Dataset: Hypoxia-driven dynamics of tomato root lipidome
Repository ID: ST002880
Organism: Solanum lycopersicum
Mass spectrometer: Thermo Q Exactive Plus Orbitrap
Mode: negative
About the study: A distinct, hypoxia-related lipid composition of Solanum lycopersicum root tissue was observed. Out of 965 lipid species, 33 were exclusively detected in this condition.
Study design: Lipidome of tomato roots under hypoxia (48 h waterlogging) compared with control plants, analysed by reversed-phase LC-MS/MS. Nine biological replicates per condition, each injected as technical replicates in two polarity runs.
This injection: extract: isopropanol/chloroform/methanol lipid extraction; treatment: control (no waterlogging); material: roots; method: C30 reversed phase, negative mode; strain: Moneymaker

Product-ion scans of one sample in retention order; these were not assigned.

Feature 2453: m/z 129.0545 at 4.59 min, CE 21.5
* 71.0494/54
* 71.0544/73
* 71.0577/63
* 85.0284/44
* 99.9244/100

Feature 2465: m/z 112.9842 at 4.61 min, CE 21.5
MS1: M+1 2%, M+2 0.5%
* 68.9942/100
* 112.9842/10

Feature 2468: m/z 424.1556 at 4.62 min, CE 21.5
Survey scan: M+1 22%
* 71.0501/9
* 71.0545/28
* 71.0576/15
* 99.9243/61
* 100.9322/26
* 115.9195/57
* 144.9221/46
* 379.1585/100
* 390.0284/9

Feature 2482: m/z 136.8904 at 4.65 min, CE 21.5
* 62.8870/2
* 66.0385/2
* 70.0585/2
* 70.0651/16
* 71.0199/2
* 71.0240/2
* 93.0329/8
* 93.0446/5
* 110.0861/2
* 136.8905/100

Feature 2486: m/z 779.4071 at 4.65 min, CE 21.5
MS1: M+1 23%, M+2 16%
* 71.0470/29
* 71.0533/100
* 71.0569/43
* 75.9564/21
* 101.0589/28
* 262.2048/23
* 338.7518/26
* 424.3876/27
* 425.1687/33
* 607.3264/32
* 709.7054/27
* 766.2448/29

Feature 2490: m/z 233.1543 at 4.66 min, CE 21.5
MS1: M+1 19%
* 53.9865/2
* 62.8945/2
* 71.0461/2
* 71.0485/2
* 71.0535/7
* 71.0572/4
* 215.2566/2
* 223.2059/2
* 233.1543/100

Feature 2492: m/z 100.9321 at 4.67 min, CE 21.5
* 99.9243/40
* 100.8968/1
* 100.9026/1
* 100.9245/51
* 100.9321/100
* 100.9646/1

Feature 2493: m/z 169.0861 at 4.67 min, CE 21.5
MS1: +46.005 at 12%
* 71.0489/7
* 111.8590/6
* 125.0959/100
* 169.0864/41

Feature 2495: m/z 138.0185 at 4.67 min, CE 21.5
* 59.8876/7
* 71.0501/22
* 71.0543/18
* 71.0576/11
* 108.0204/13
* 118.9233/8
* 138.0185/100

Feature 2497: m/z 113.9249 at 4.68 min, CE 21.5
* 68.9942/21
* 69.9975/20
* 71.0742/2
* 71.0783/3
* 76.0002/1
* 97.9298/10
* 113.9248/100

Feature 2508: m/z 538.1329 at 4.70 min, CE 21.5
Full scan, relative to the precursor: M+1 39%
* 65.9389/15
* 71.0526/47
* 71.0566/32
* 99.9244/100
* 104.9357/16
* 158.9748/20
* 199.8504/62
* 200.8575/75
* 379.1571/44
* 379.2019/19

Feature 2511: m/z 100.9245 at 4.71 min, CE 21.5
* 83.9293/1
* 100.9245/100

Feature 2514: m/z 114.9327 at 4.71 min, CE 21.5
* 68.9942/7
* 97.9300/13
* 99.9243/86
* 114.9327/100

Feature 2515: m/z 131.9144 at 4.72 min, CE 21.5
* 99.9243/19
* 100.9321/6
* 115.9193/100

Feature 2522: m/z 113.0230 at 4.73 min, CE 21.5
* 68.9942/100

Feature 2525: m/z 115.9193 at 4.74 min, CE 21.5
* 99.9243/11
* 115.9193/100

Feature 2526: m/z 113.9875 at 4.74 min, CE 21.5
* 58.0212/5
* 65.0572/5
* 68.9943/100
* 69.9975/88
* 97.9297/51
* 113.9876/20

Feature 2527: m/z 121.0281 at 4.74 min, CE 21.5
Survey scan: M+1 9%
* 57.8923/3
* 64.8916/4
* 66.0769/3
* 94.0287/5
* 121.0281/100

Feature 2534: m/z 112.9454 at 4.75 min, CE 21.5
* 68.9942/100

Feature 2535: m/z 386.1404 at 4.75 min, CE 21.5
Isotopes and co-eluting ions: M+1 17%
* 61.9303/17
* 69.9632/68
* 69.9675/100
* 99.9244/65
* 115.9192/43
* 124.0796/17
* 144.9224/34
* 341.0982/17
* 341.1403/94

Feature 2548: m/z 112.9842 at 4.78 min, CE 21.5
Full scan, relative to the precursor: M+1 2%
* 68.9942/100
* 69.6127/3
* 112.9842/10

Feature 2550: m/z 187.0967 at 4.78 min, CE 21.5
* 70.0327/46
* 97.9297/4
* 98.9373/8
* 99.9241/14
* 103.0873/4
* 109.1436/4
* 113.9248/22
* 115.9189/8
* 125.0958/44
* 142.9280/7
* 158.8922/9
* 159.8929/10
* 187.0968/100

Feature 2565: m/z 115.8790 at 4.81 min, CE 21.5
* 99.9243/100
* 115.8783/7

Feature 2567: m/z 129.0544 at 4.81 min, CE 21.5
* 53.0058/32
* 58.9773/30
* 71.0462/49
* 71.0527/100
* 71.0561/73
* 77.8977/34
* 97.9299/34
* 99.9244/100
* 129.0545/30

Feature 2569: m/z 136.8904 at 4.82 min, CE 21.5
* 71.9951/3
* 93.0332/4
* 93.0444/3
* 136.8905/100

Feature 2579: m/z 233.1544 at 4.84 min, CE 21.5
* 71.0476/3
* 71.0530/6
* 71.0564/5
* 83.0485/2
* 118.0344/2
* 233.1543/100

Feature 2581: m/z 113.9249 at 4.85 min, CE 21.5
* 68.9942/30
* 69.9976/22
* 97.9298/10
* 113.9248/100

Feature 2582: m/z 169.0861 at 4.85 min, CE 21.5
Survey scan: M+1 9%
* 100.8662/6
* 125.0595/9
* 125.0958/100
* 169.0859/36

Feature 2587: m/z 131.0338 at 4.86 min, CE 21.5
* 85.0641/5
* 87.0437/18
* 98.9379/9
* 99.9243/79
* 113.9247/100
* 131.0338/12

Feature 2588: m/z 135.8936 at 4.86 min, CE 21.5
* 52.9068/7
* 71.0443/6
* 71.0504/26
* 71.0544/17
* 71.0576/7
* 74.0028/6
* 99.9241/10
* 102.0687/8
* 125.9896/7
* 135.8935/100
